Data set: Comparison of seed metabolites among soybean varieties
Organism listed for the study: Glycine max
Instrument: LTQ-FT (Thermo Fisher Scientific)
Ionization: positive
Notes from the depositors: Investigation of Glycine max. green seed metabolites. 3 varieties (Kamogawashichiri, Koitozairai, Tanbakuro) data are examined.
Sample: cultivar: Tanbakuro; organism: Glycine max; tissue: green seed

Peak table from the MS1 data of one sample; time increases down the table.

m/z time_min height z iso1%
1139.699 48.05 9.8e2 - -
810.347 48.05 9.6e2 - -
379.039 48.09 4.3e3 - -
740.546 48.09 2.6e3 1 67
378.030 48.09 2.4e3 - -
450.270 48.13 3.6e3 - -
378.016 48.13 2.9e3 - -
377.041 48.13 2.8e3 - -
685.449 48.13 2.2e3 - -
740.469 48.13 1.8e3 1 68
370.253 48.13 1.6e3 - -
997.764 48.13 1.5e3 - -
380.022 48.13 1.5e3 - -
1133.795 48.13 1.4e3 - -
607.265 48.13 1.4e3 - -
685.434 48.13 1.2e3 - -
729.528 48.13 1.1e3 - -
1057.542 48.13 1.0e3 - -
1118.576 48.13 9.2e2 - -
1134.748 48.18 3.9e3 1 42
740.486 48.18 3.2e3 - -
1101.832 48.18 2.1e3 - -
449.271 48.18 2.1e3 - -
1124.714 48.18 1.6e3 - -
308.001 48.18 1.5e3 - -
1103.583 48.18 1.4e3 - -
740.586 48.18 1.4e3 - -
1132.831 48.18 1.3e3 1 94
188.018 48.18 1.2e3 - -
1124.555 48.18 1.1e3 - -
378.006 48.18 1.0e3 - -
449.245 48.18 1.0e3 - -
235.165 48.18 7.8e2 - -
1119.692 48.22 3.2e3 - -
734.498 48.22 2.7e3 - -
1118.777 48.22 2.1e3 - -
769.502 48.22 1.7e3 - -
304.634 48.22 1.2e3 - -
449.239 48.22 1.1e3 - -
449.258 48.22 9.6e2 - -
416.759 48.22 9.3e2 - -
717.471 48.26 2.9e3 - -
449.252 48.26 1.3e3 - -
609.267 48.26 1.2e3 - -
698.517 48.26 1.0e3 - -
698.451 48.26 9.9e2 - -
550.839 48.26 9.7e2 - -
786.528 48.26 9.3e2 - -
1132.661 48.26 9.3e2 - -
728.523 48.31 3.4e3 - -
1028.807 48.31 1.1e3 - -
1118.551 48.31 9.9e2 - -
833.424 48.31 8.0e2 - -
376.018 48.35 2.2e3 - -
609.294 48.35 2.1e3 - -
712.500 48.35 2.0e3 - -
551.331 48.35 1.4e3 - -
309.998 48.35 1.3e3 - -
1119.601 48.35 1.1e3 - -
1102.648 48.40 2.1e3 - -
1133.657 48.40 1.0e3 - -
699.596 48.44 1.5e3 - -
686.451 48.44 1.1e3 - -
304.640 48.44 1.0e3 - -
378.039 48.48 3.0e3 - -
1124.649 48.48 9.9e2 - -
610.260 48.48 8.8e2 - -
687.496 48.53 2.7e3 - -
1103.628 48.53 8.0e2 - -
1103.787 48.53 7.8e2 - -
189.015 48.57 7.9e2 - -
377.043 48.61 1.8e3 - -
833.496 48.61 1.4e3 - -
1146.757 48.61 1.3e3 - -
559.845 48.61 9.0e2 - -
1139.569 48.61 8.5e2 - -
1083.689 48.61 7.9e2 - -
376.019 48.66 2.2e3 - -
734.534 48.66 1.5e3 - -
1118.634 48.66 1.4e3 - -
1494.789 48.70 1.7e3 - -
697.514 48.70 1.5e3 - -
1101.502 48.70 1.4e3 - -
697.415 48.70 1.3e3 - -
188.017 48.70 1.1e3 - -
741.569 48.70 9.9e2 - -
686.462 48.70 8.8e2 - -
1123.597 48.74 1.3e3 - -
249.206 48.74 1.2e3 - -
860.513 48.74 9.2e2 - -
714.507 48.79 2.8e3 - -
378.030 48.79 2.0e3 - -
919.656 48.79 1.5e3 - -
236.184 48.83 3.0e3 - -
567.420 48.83 1.9e3 - -
1123.762 48.83 1.2e3 - -
377.031 48.83 1.1e3 - -
834.550 48.83 1.1e3 - -
697.432 48.88 1.2e3 - -
1103.620 48.88 1.1e3 - -
